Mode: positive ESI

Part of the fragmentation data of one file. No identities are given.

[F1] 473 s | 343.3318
strong (>30%): 343.332

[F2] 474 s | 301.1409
strong (>30%): 301.141

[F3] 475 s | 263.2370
strong (>30%): 263.237

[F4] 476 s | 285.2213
strong (>30%): 285.221

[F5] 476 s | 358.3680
strong (>30%): 358.368

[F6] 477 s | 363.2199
strong (>30%): 363.220

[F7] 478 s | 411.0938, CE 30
strong (>30%): 411.094
weak (<5%): 127.066 133.972 209.200 209.202 209.205 209.207 213.043 226.257 275.867 286.297 300.731 322.938 338.802 338.804 350.713 368.319 400.754

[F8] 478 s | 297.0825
strong (>30%): 297.082

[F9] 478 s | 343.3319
strong (>30%): 343.332

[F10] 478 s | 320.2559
strong (>30%): 320.256

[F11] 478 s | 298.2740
strong (>30%): 298.274

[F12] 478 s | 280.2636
strong (>30%): 280.264

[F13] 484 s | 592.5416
strong (>30%): 592.542

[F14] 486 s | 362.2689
strong (>30%): 362.269

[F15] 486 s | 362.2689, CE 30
strong (>30%): 50.902 52.959 53.944 66.936 67.964 77.944 95.875 113.931 136.133 212.205 280.170 362.268

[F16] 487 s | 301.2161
strong (>30%): 301.216

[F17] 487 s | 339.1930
strong (>30%): 339.193

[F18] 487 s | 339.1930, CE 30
strong (>30%): 339.193
medium (5-30%): 174.990 293.125 316.141 321.182
weak (<5%): 68.963 116.972 131.001 142.939 142.999 143.920 182.056 189.005 231.180 275.116 311.136 315.273 316.794

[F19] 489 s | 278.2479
strong (>30%): 278.248

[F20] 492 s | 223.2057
strong (>30%): 223.206

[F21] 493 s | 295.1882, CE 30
strong (>30%): 295.188
medium (5-30%): 60.983 68.100 84.029 95.095 101.009 128.882 174.154 215.231 221.117 257.020 259.226 278.219 283.083 285.742 289.171 291.013 293.070

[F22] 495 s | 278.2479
strong (>30%): 278.248

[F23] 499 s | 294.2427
strong (>30%): 294.243

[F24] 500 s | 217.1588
strong (>30%): 217.159

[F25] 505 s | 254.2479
strong (>30%): 254.248

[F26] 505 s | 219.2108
strong (>30%): 219.211

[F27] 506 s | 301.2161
strong (>30%): 301.216

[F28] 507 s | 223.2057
strong (>30%): 223.206

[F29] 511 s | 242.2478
strong (>30%): 242.248

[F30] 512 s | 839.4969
strong (>30%): 839.498

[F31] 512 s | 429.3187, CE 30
strong (>30%): 429.318
weak (<5%): 62.073 70.969 88.917 102.073 135.140 151.961 172.854 211.915 212.985 213.192 370.111 389.690 390.077

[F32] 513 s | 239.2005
strong (>30%): 239.201
medium (5-30%): 238.199

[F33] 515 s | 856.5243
strong (>30%): 856.524

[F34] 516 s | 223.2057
strong (>30%): 223.206

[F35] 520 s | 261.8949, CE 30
strong (>30%): 50.986 95.918 100.895 108.131 108.977 114.130 125.994 137.140 137.146 137.850 160.041 169.952 171.111 181.214 203.128 217.902 237.758 261.895

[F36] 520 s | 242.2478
strong (>30%): 242.248

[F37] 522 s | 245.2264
strong (>30%): 245.226

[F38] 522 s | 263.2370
strong (>30%): 263.237

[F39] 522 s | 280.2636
strong (>30%): 280.264

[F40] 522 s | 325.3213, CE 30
strong (>30%): 56.999 77.070 105.888 110.938 167.971 170.169 171.072 184.888 184.889 201.066 209.204 228.044 265.881 294.694

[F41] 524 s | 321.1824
strong (>30%): 321.182

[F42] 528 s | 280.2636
strong (>30%): 280.264

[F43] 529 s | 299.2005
strong (>30%): 299.201

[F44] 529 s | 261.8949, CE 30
strong (>30%): 57.935 68.039 68.074 70.056 73.021 113.968 165.833 194.134 201.771 205.977 209.204 209.208 246.282 247.853 248.044 255.209 256.888 256.927

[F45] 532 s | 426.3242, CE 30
strong (>30%): 89.060 90.977 133.086 302.301 318.196 373.986 398.824
medium (5-30%): 69.937 267.803 396.293

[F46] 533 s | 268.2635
strong (>30%): 268.264

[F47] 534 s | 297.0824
strong (>30%): 297.082

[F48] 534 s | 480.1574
strong (>30%): 480.158

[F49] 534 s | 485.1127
strong (>30%): 485.113

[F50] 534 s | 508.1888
strong (>30%): 508.189

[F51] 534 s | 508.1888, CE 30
strong (>30%): 167.055 209.200 209.201 209.203 209.205 209.207 209.209 209.258 223.063 275.869 297.080 297.082 299.061 315.743 331.328 332.142 413.458 420.004

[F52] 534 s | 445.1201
strong (>30%): 445.120

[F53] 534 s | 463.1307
strong (>30%): 463.131

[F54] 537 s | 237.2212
strong (>30%): 237.221

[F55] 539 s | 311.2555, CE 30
strong (>30%): 311.255
medium (5-30%): 209.117 237.112
weak (<5%): 52.953 57.071 68.955 86.099 98.968 101.869 108.983 113.868 148.901 154.120 158.892 179.096 217.902 225.248 232.832

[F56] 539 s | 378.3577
strong (>30%): 378.358

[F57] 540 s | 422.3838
strong (>30%): 422.384

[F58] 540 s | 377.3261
strong (>30%): 377.326

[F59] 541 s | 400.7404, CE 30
strong (>30%): 57.071 68.967 69.071 71.086 85.102 110.874 130.969 161.980 209.202 236.179 239.118 280.836 282.239 284.938 300.327 344.416 355.334 363.011

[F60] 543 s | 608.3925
strong (>30%): 608.392
